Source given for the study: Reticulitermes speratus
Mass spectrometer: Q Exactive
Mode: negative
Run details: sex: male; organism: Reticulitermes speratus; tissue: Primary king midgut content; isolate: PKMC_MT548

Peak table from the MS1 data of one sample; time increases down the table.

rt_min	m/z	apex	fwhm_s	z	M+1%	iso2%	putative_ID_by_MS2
25.86	348.859	7.7e4	8	-	-	-
25.86	225.897	7.2e4	8	-	-	-
25.86	239.949	6.9e4	20	-	-	-
25.86	416.846	6.2e4	8	-	-	-
25.86	469.780	5.5e4	10	-	-	-
25.86	366.905	4.9e4	20	-	-	-
25.86	309.856	4.7e4	8	-	-	-
25.86	233.931	4.7e4	19	-	-	-
26.26	508.436	1.3e5	11	1	35	-
26.54	455.862	5.3e4	1261	-	-	-
26.75	378.918	6.0e4	493	-	-	-
26.99	529.268	1.9e5	24	1	34	15
27.15	320.886	1.6e5	7	-	-	-
27.15	307.856	1.4e5	7	-	-	-
27.15	472.835	5.8e4	12	-	-	-
27.15	488.808	4.9e4	7	-	-	-
27.15	335.862	4.0e4	7	-	-	-
27.74	326.904	9.2e4	1028	-	-	-
27.76	307.856	7.4e4	8	-	-	-
27.95	564.344	4.6e4	10	1	49	-
28.50	623.537	5.0e4	10	1	48	-
28.79	307.856	4.6e4	14	-	-	-
28.92	451.291	1.0e6	19	1	28	4
28.92	242.943	1.9e5	2071	-	-	-
28.92	441.262	5.8e4	17	1	22	54
28.95	567.260	8.7e4	19	1	33	-
29.51	288.936	6.6e4	1312	-	-	-
29.54	857.518	7.8e4	11	1	56	-
29.72	387.875	7.1e4	1009	-	-	-
29.91	307.856	6.7e4	7	-	-	-
29.94	615.487	6.4e4	16	1	50	-
30.08	462.879	4.5e4	495	-	-	-
30.37	469.780	1.3e5	7	-	-	-
30.37	660.709	7.6e4	7	-	-	-
30.37	367.906	6.1e4	7	-	-	-
30.37	529.800	5.6e4	8	-	-	-
30.37	366.905	4.5e4	12	-	-	-
30.72	465.306	4.9e4	26	1	33	-
30.89	833.518	1.7e5	12	1	50	17	PI 34:2, C43H79O13P [M-H]-
31.08	883.533	1.5e5	16	1	65	22	PI 38:5, C47H81O13P [M-H]-
31.23	859.533	8.7e5	10	1	55	15	PI 36:3, C45H81O13P [M-H]-
31.23	927.522	7.7e4	10	1	52	-
31.23	943.493	6.1e4	9	1	76	-
31.23	660.516	4.8e4	14	-	-	-
31.32	478.853	5.0e4	488	-	-	-
31.60	659.513	1.5e5	28	1	39	10
31.63	847.533	6.3e4	14	1	54	-
31.77	826.560	4.7e4	12	1	59	-
31.88	383.353	1.3e5	12	1	26	-
31.94	747.565	1.9e5	13	1	36	9
32.01	352.853	2.2e5	13	1	10	-
32.01	469.780	1.7e5	9	-	-	-
32.01	500.784	1.4e5	13	-	-	-
32.01	660.709	9.2e4	9	-	-	-
32.01	557.833	8.3e4	13	-	-	-
32.09	847.533	7.9e4	11	1	52	-
32.31	738.508	9.9e4	11	1	43	-
32.44	776.544	1.1e5	24	1	45	12
32.44	673.528	8.2e4	21	1	40	-
32.47	643.518	3.6e5	23	1	36	10
32.47	726.508	4.2e4	8	1	33	-
32.55	835.534	5.4e4	15	1	49	-
32.82	493.338	4.8e4	14	1	24	-
32.85	861.549	5.5e5	11	1	54	13	PI 36:2, C45H83O13P [M-H]-
32.85	456.236	5.7e4	19	-	-	-
32.85	929.537	5.4e4	11	-	-	-
32.88	489.283	9.8e5	19	1	29	4
32.91	518.236	4.1e5	19	1	30	5
32.91	539.265	1.0e5	19	1	36	-
32.91	568.218	8.0e4	19	1	34	-
32.91	498.178	6.8e4	19	-	-	-
32.91	558.189	5.7e4	19	1	35	-
32.91	800.546	4.8e4	15	-	-	-
32.91	335.891	4.5e4	118	-	-	-
32.91	533.290	4.1e4	19	-	-	-
32.99	508.207	2.6e5	19	1	23	30
32.99	688.492	1.0e5	13	1	39	-
32.99	461.288	7.7e4	21	-	-	-
32.99	870.547	6.0e4	14	1	41	-
32.99	532.288	5.1e4	19	-	-	-
32.99	500.175	4.1e4	21	-	-	-
33.02	802.560	3.8e5	17	1	52	15
33.06	885.549	2.7e5	12	1	51	17
33.16	746.578	5.8e4	10	1	47	-
33.19	861.549	1.0e6	10	1	52	13	PI 36:2, C45H83O13P [M-H]-
33.19	790.559	1.4e5	12	1	32	11
33.19	929.536	8.5e4	10	1	48	-
33.19	945.511	5.2e4	10	1	77	-
33.19	849.548	4.8e4	16	1	50	-
33.30	397.368	4.3e4	16	1	38	-
33.35	714.507	1.9e5	26	1	34	9
33.35	469.780	1.5e5	10	-	-	-
33.35	786.528	1.4e5	50	1	48	14	PS 36:2, C42H78NO10P [M-H]-
33.35	557.833	9.1e4	8	-	-	-
33.35	657.533	8.8e4	22	1	45	-
33.35	660.708	8.6e4	8	-	-	-
33.35	598.504	4.5e4	8	1	49	-
33.43	896.562	1.3e5	14	1	66	17
33.43	818.547	5.3e4	14	1	40	-
33.46	828.575	1.1e6	13	1	54	12
